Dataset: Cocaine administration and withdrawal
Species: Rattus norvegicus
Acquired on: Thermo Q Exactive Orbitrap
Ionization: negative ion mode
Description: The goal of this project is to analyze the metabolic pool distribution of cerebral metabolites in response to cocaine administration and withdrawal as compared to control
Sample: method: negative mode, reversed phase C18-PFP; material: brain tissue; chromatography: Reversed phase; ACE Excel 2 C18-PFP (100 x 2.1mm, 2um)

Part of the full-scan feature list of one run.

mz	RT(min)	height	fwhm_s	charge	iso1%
938.4	5.52	2.7e4	1	-	-
564.4	5.52	2.7e4	2	-	-
865.4	5.52	2.1e4	4	-	-
557.3	5.52	1.9e4	1	-	-
89.1	5.52	1.9e4	4	-	-
543.0	5.52	1.9e4	2	-	-
355.0	5.52	1.8e4	2	-	-
265.1	5.52	1.5e4	2	-	-
535.6	5.52	1.4e4	4	-	-
113.0	5.52	1.3e4	3	-	-
983.7	5.52	1.2e4	2	-	-
639.2	5.52	1.2e4	3	-	-
682.4	5.52	1.1e4	4	-	-
711.4	5.52	7.1e3	4	-	-
849.7	5.53	4.9e4	3	-	-
648.8	5.53	3.1e4	4	-	-
382.0	5.53	2.5e4	3	-	-
931.3	5.53	2.1e4	2	-	-
690.5	5.53	2.1e4	3	-	-
565.5	5.53	2.0e4	3	-	-
904.5	5.53	1.8e4	4	-	-
542.0	5.53	1.5e4	9	-	-
393.0	5.53	1.5e4	2	-	-
900.2	5.53	1.4e4	2	-	-
907.2	5.53	1.2e4	4	-	-
123.1	5.53	1.1e4	4	-	-
164.2	5.53	1.0e4	3	-	-
962.5	5.53	8.8e3	2	-	-
425.6	5.53	8.1e3	3	-	-
143.0	5.53	7.8e3	4	-	-
87.1	5.53	6.3e3	5	-	-
871.4	5.53	4.5e4	2	1	48
910.9	5.53	3.0e4	4	-	-
372.3	5.53	2.9e4	2	-	-
657.4	5.53	1.8e4	3	-	-
893.5	5.53	1.6e4	2	-	-
944.6	5.53	1.6e4	2	-	-
869.4	5.53	1.6e4	2	-	-
380.2	5.53	8.4e3	3	-	-
904.2	5.54	4.2e4	14	-	-
888.4	5.54	3.3e4	4	-	-
714.5	5.54	2.5e4	5	-	-
603.9	5.54	2.2e4	3	-	-
632.0	5.54	2.0e4	3	-	-
157.2	5.54	1.6e4	3	-	-
775.5	5.54	1.6e4	1	-	-
712.8	5.54	1.5e4	2	-	-
892.0	5.54	1.4e4	5	-	-
898.0	5.54	1.4e4	2	-	-
920.2	5.54	1.2e4	3	-	-
95.0	5.54	1.1e4	6	-	-
368.6	5.54	8.8e3	2	-	-
880.4	5.54	7.9e3	2	-	-
815.4	5.54	7.3e3	2	-	-
259.4	5.54	6.8e3	2	-	-
254.5	5.54	3.5e4	4	-	-
460.4	5.54	2.3e4	3	-	-
659.6	5.54	1.7e4	4	-	-
617.3	5.54	1.7e4	1	-	-
824.9	5.54	8.7e3	3	-	-
605.8	5.55	4.0e4	2	-	-
249.2	5.55	2.7e4	1	-	-
558.3	5.55	2.4e4	2	-	-
595.4	5.55	2.3e4	5	-	-
391.5	5.55	1.3e4	3	-	-
342.3	5.55	1.1e4	3	-	-
978.1	5.56	5.1e4	3	-	-
577.7	5.56	3.5e4	2	-	-
903.8	5.56	2.7e4	3	-	-
654.1	5.56	1.4e4	3	-	-
597.6	5.56	1.4e4	6	-	-
399.2	5.56	1.1e4	3	-	-
709.5	5.56	1.1e4	4	-	-
852.5	5.56	9.7e3	3	-	-
699.6	5.56	9.5e3	4	-	-
394.3	5.56	3.6e4	2	-	-
241.2	5.56	3.1e4	3	-	-
818.4	5.56	3.0e4	3	-	-
655.7	5.56	3.0e4	2	-	-
978.7	5.56	2.7e4	3	-	-
379.2	5.56	2.5e4	2	-	-
658.5	5.56	2.1e4	6	-	-
922.4	5.56	2.1e4	3	-	-
580.3	5.56	1.9e4	2	-	-
791.0	5.56	1.9e4	2	-	-
418.6	5.56	1.9e4	3	-	-
169.1	5.56	1.5e4	3	-	-
844.3	5.56	1.1e4	3	-	-
786.4	5.56	8.1e3	5	-	-
341.1	5.57	4.9e4	3	-	-
999.2	5.57	4.0e4	2	-	-
664.3	5.57	3.6e4	3	-	-
433.2	5.57	3.1e4	3	-	-
956.0	5.57	3.0e4	1	-	-
617.9	5.57	3.0e4	4	-	-
574.1	5.57	2.9e4	2	-	-
409.3	5.57	2.7e4	5	-	-
431.1	5.57	2.6e4	4	-	-
536.6	5.57	2.6e4	3	-	-
882.9	5.57	2.5e4	3	-	-
497.5	5.57	1.8e4	2	-	-
93.0	5.57	1.7e4	5	-	-
909.8	5.57	1.7e4	2	-	-
996.9	5.57	1.4e4	2	-	-
587.7	5.57	1.1e4	5	-	-
513.2	5.57	9.7e3	4	-	-
856.4	5.57	9.3e3	3	-	-
674.3	5.58	4.7e4	2	-	-
819.3	5.58	3.4e4	2	-	-
965.3	5.58	2.8e4	4	-	-
572.8	5.58	2.8e4	3	-	-
402.3	5.58	2.2e4	2	-	-
327.5	5.58	2.1e4	2	-	-
485.3	5.58	2.0e4	2	-	-
970.2	5.58	1.5e4	5	-	-
654.5	5.58	1.5e4	4	-	-
354.9	5.58	1.4e4	2	-	-
351.2	5.58	3.6e4	3	-	-
932.5	5.58	3.5e4	4	1	77
676.8	5.58	3.0e4	4	-	-
660.8	5.58	2.6e4	6	-	-
579.4	5.58	2.3e4	2	-	-
780.0	5.58	2.3e4	2	-	-
434.5	5.58	2.1e4	3	-	-
662.0	5.58	2.1e4	3	-	-
335.5	5.58	1.6e4	2	-	-
732.7	5.58	1.3e4	3	-	-
101.0	5.58	1.2e4	3	-	-
449.5	5.58	9.8e3	2	-	-
840.4	5.58	9.0e3	4	-	-
403.5	5.59	4.6e4	5	-	-
337.2	5.59	4.3e4	3	-	-
688.6	5.59	4.0e4	2	-	-
672.9	5.59	3.8e4	3	-	-
396.2	5.59	3.8e4	2	-	-
225.2	5.59	3.7e4	3	-	-
789.2	5.59	2.8e4	6	-	-
479.4	5.59	2.5e4	4	-	-
860.7	5.59	2.5e4	1	-	-
695.7	5.59	2.4e4	4	-	-
718.4	5.59	2.4e4	2	-	-
115.0	5.59	2.3e4	4	-	-
619.2	5.59	2.2e4	2	-	-
775.7	5.59	1.9e4	4	-	-
385.4	5.59	1.6e4	5	-	-
596.5	5.59	1.6e4	2	-	-
231.4	5.60	4.5e4	2	-	-
396.9	5.60	4.5e4	1	-	-
900.7	5.60	4.2e4	3	-	-
417.5	5.60	3.5e4	2	-	-
673.6	5.60	3.5e4	2	-	-
941.3	5.60	3.4e4	3	-	-
322.5	5.60	3.3e4	4	-	-
404.5	5.60	3.1e4	3	-	-
571.7	5.60	2.8e4	3	-	-
509.5	5.60	2.7e4	3	-	-
899.3	5.60	2.4e4	2	-	-
398.5	5.60	2.3e4	4	-	-
939.3	5.60	2.2e4	3	-	-
374.7	5.60	2.1e4	4	-	-
757.7	5.60	2.0e4	2	-	-
522.5	5.60	1.7e4	2	-	-
702.6	5.60	1.7e4	5	-	-
892.8	5.60	1.6e4	4	-	-
762.9	5.60	1.6e4	5	-	-
263.3	5.60	1.5e4	4	-	-
771.5	5.60	1.5e4	6	-	-
166.0	5.60	1.3e4	3	-	-
592.4	5.60	5.1e4	2	-	-
653.2	5.60	4.6e4	5	-	-
672.5	5.60	3.8e4	2	-	-
897.2	5.60	3.6e4	2	-	-
213.2	5.60	3.3e4	2	-	-
647.7	5.60	3.3e4	6	-	-
671.5	5.60	3.1e4	4	-	-
944.3	5.60	2.7e4	3	-	-
250.3	5.60	2.3e4	2	-	-
257.4	5.60	2.3e4	3	-	-
793.5	5.60	1.6e4	5	-	-
490.1	5.60	1.5e4	4	-	-
439.3	5.60	1.4e4	3	-	-
743.1	5.60	1.3e4	3	-	-
737.5	5.60	1.1e4	5	-	-
888.5	5.61	4.3e4	8	-	-
706.0	5.61	3.0e4	2	-	-
686.7	5.61	2.3e4	5	-	-
226.4	5.61	2.0e4	2	-	-
199.1	5.61	1.9e4	2	-	-
751.5	5.61	1.8e4	3	-	-
642.3	5.61	1.5e4	3	-	-
842.6	5.61	1.5e4	3	-	-
967.8	5.61	1.2e4	4	1	89
777.4	5.61	1.1e4	2	-	-
792.5	5.61	9.9e3	6	-	-
835.1	5.61	9.8e3	1	-	-
539.4	5.62	2.7e4	3	-	-
473.5	5.62	2.1e4	5	-	-
643.2	5.62	2.1e4	2	-	-
692.4	5.62	2.0e4	1	-	-
436.4	5.62	1.1e4	3	-	-
505.5	5.62	8.3e3	2	-	-
280.4	5.62	2.8e4	2	-	-
375.0	5.62	1.9e4	5	-	-
608.9	5.62	1.9e4	3	-	-
774.5	5.62	1.8e4	4	-	-
339.3	5.62	1.5e4	2	-	-
552.2	5.62	1.4e4	2	-	-
848.3	5.62	1.3e4	3	-	-
639.7	5.62	1.1e4	3	-	-
412.8	5.62	1.0e4	2	-	-
711.2	5.62	6.3e3	2	-	-
662.8	5.63	2.0e4	2	-	-
327.0	5.63	1.8e4	2	-	-
324.4	5.63	1.6e4	6	-	-
387.2	5.63	1.4e4	2	-	-
619.7	5.63	1.3e4	4	-	-
727.8	5.63	9.1e3	3	-	-
942.1	5.63	9.0e3	6	-	-
599.8	5.63	7.9e3	4	-	-
183.1	5.63	7.3e3	2	-	-
877.4	5.64	2.9e4	7	-	-
924.3	5.64	2.5e4	4	-	-
818.3	5.64	1.9e4	2	1	56
959.6	5.64	1.7e4	3	-	-
536.9	5.64	1.1e4	2	-	-
821.4	5.64	7.9e3	3	-	-
401.2	5.64	7.0e3	3	-	-
712.4	5.64	6.8e3	2	-	-
502.4	5.64	5.1e4	3	1	28
355.1	5.64	4.4e4	2	-	-
688.5	5.64	4.0e4	6	1	58
658.9	5.64	3.2e4	2	-	-
619.2	5.64	3.0e4	3	-	-
878.4	5.64	2.6e4	5	1	26
937.7	5.64	2.4e4	3	-	-
641.2	5.64	2.3e4	3	-	-
923.8	5.64	2.3e4	5	-	-
644.9	5.64	2.2e4	4	-	-
473.2	5.64	1.9e4	3	-	-
563.4	5.64	1.8e4	2	-	-
349.4	5.64	1.8e4	2	-	-
918.6	5.64	1.7e4	4	-	-
655.2	5.64	1.7e4	5	-	-
963.5	5.64	1.6e4	5	-	-
461.5	5.64	1.5e4	2	-	-
697.7	5.64	8.8e3	2	1	57
907.5	5.64	8.4e3	5	-	-
860.0	5.64	7.7e3	3	-	-
811.0	5.64	7.7e3	2	-	-
934.2	5.64	7.1e3	6	-	-
405.6	5.64	7.1e3	4	-	-
289.3	5.65	4.8e4	2	-	-
348.7	5.65	3.0e4	2	-	-
980.8	5.65	2.8e4	6	-	-
956.3	5.65	2.7e4	3	-	-
618.8	5.65	2.4e4	4	-	-
271.3	5.65	2.1e4	2	-	-
307.3	5.65	1.5e4	2	-	-
954.5	5.65	1.5e4	5	-	-
952.3	5.65	1.4e4	5	-	-
404.5	5.65	1.4e4	2	-	-
703.6	5.65	1.2e4	4	-	-
973.8	5.65	1.2e4	1	-	-
882.3	5.65	1.2e4	7	1	67
343.2	5.65	1.1e4	2	-	-
394.1	5.65	1.1e4	3	-	-
862.6	5.65	1.1e4	6	-	-
684.6	5.65	1.1e4	3	-	-
651.9	5.65	9.5e3	6	-	-
514.2	5.65	8.2e3	2	-	-
935.4	5.65	6.9e3	3	-	-
890.3	5.66	4.0e4	4	1	36
583.9	5.66	3.6e4	2	-	-
380.7	5.66	3.1e4	2	-	-
915.4	5.66	3.0e4	12	1	86
773.6	5.66	2.8e4	7	-	-
544.0	5.66	2.5e4	2	-	-
979.4	5.66	1.9e4	2	-	-
971.5	5.66	1.9e4	3	1	74
536.3	5.66	1.8e4	2	-	-
377.2	5.66	1.2e4	6	-	-
970.6	5.66	1.2e4	5	-	-
983.9	5.66	1.2e4	3	-	-
709.6	5.66	1.1e4	6	-	-
941.6	5.66	1.1e4	3	-	-
666.8	5.66	1.1e4	3	-	-
601.2	5.66	9.8e3	3	-	-
783.2	5.66	9.4e3	4	-	-
513.3	5.66	9.0e3	2	-	-
846.8	5.66	8.8e3	3	-	-
723.4	5.66	8.3e3	10	-	-
643.9	5.66	8.1e3	6	-	-
815.1	5.66	6.6e3	3	-	-
538.4	5.66	3.9e4	2	-	-
575.8	5.66	3.1e4	2	1	39
945.4	5.66	2.4e4	2	1	55
528.3	5.66	2.0e4	2	-	-
993.0	5.66	1.9e4	1	1	98
171.2	5.66	1.8e4	6	-	-
919.2	5.66	1.6e4	2	-	-
975.3	5.66	1.2e4	5	-	-
673.1	5.66	1.2e4	4	-	-
985.3	5.66	1.2e4	4	1	53
609.5	5.66	1.1e4	6	-	-
754.7	5.66	1.1e4	4	-	-
857.5	5.66	9.8e3	4	1	81
590.4	5.66	9.7e3	2	-	-
977.6	5.66	8.9e3	2	-	-
397.4	5.66	8.8e3	4	-	-
764.6	5.66	8.1e3	5	-	-
802.1	5.66	8.0e3	4	-	-
766.5	5.66	6.7e3	2	-	-
407.3	5.67	3.6e4	2	-	-
605.1	5.67	2.5e4	2	-	-
931.2	5.67	2.2e4	5	-	-
762.5	5.67	2.1e4	2	1	57
588.4	5.67	1.3e4	3	-	-
630.4	5.67	1.2e4	6	-	-
636.3	5.67	1.1e4	3	-	-
926.1	5.67	1.1e4	4	-	-
690.8	5.67	1.0e4	5	-	-
765.9	5.67	8.5e3	4	-	-
744.8	5.67	8.2e3	5	-	-
651.5	5.67	8.1e3	3	-	-
574.3	5.67	7.9e3	2	-	-
839.8	5.67	7.7e3	4	-	-
137.0	5.67	7.1e3	3	-	-
669.5	5.67	6.3e3	3	-	-
410.9	5.68	3.3e4	2	1	36
535.6	5.68	3.0e4	2	-	-
634.7	5.68	3.0e4	5	-	-
637.7	5.68	3.0e4	2	1	39
531.5	5.68	2.9e4	4	1	51
557.6	5.68	2.4e4	4	-	-
945.0	5.68	2.4e4	5	-	-
499.1	5.68	1.7e4	2	-	-
379.4	5.68	1.6e4	3	-	-
798.5	5.68	1.1e4	3	-	-
655.8	5.68	9.2e3	2	-	-
778.0	5.68	9.1e3	4	-	-
444.4	5.68	7.2e3	2	-	-
758.5	5.68	7.2e3	5	-	-
616.7	5.68	6.8e3	2	-	-
705.5	5.68	6.1e3	4	-	-
123.1	5.68	6.1e3	6	-	-
411.2	5.68	2.9e4	3	-	-
845.6	5.68	1.5e4	3	-	-
602.3	5.68	1.3e4	2	-	-
185.0	5.68	1.2e4	7	-	-
367.5	5.68	1.2e4	4	-	-
490.8	5.68	1.1e4	2	-	-
592.7	5.68	9.2e3	2	-	-
951.3	5.68	8.9e3	4	-	-
770.6	5.68	8.3e3	3	-	-
886.7	5.68	8.3e3	5	-	-
908.8	5.68	7.4e3	4	-	-
869.4	5.68	7.3e3	2	-	-
828.7	5.68	6.2e3	3	-	-
327.4	5.69	1.9e4	3	-	-
663.6	5.69	1.4e4	4	-	-
939.6	5.69	1.2e4	5	-	-
677.6	5.69	1.1e4	5	-	-
654.6	5.69	1.1e4	5	-	-
881.8	5.69	9.8e3	3	-	-
855.3	5.69	9.6e3	1	-	-
534.6	5.69	7.0e3	6	-	-
358.2	5.69	6.3e3	6	-	-
251.2	5.70	4.7e4	3	-	-
901.9	5.70	2.6e4	3	-	-
834.5	5.70	1.9e4	3	-	-
850.5	5.70	1.9e4	8	-	-
953.5	5.70	1.9e4	6	-	-
410.4	5.70	1.5e4	4	-	-
938.2	5.70	1.5e4	5	-	-
846.2	5.70	1.5e4	2	1	64
701.6	5.70	1.4e4	4	-	-
823.7	5.70	1.2e4	2	-	-
667.7	5.70	1.1e4	5	-	-
892.1	5.70	9.4e3	6	-	-
700.7	5.70	9.3e3	5	-	-
898.7	5.70	8.4e3	3	-	-
978.3	5.70	7.6e3	3	-	-
936.5	5.70	6.5e3	3	-	-
245.3	5.70	2.1e4	2	-	-
861.5	5.70	1.5e4	2	-	-
813.9	5.70	1.1e4	3	-	-
819.4	5.70	1.1e4	1	-	-
987.9	5.70	9.5e3	10	-	-
747.5	5.70	7.0e3	7	-	-
261.2	5.70	6.4e3	2	-	-
543.3	5.71	1.6e4	1	-	-
500.3	5.71	1.5e4	5	-	-
681.2	5.71	1.3e4	3	-	-
683.8	5.71	1.1e4	3	-	-
631.2	5.71	9.9e3	4	-	-
425.2	5.71	7.4e3	2	-	-
521.9	5.71	7.1e3	4	-	-
810.0	5.71	6.3e3	2	-	-
583.8	5.72	5.0e4	4	-	-
563.1	5.72	4.3e4	2	-	-
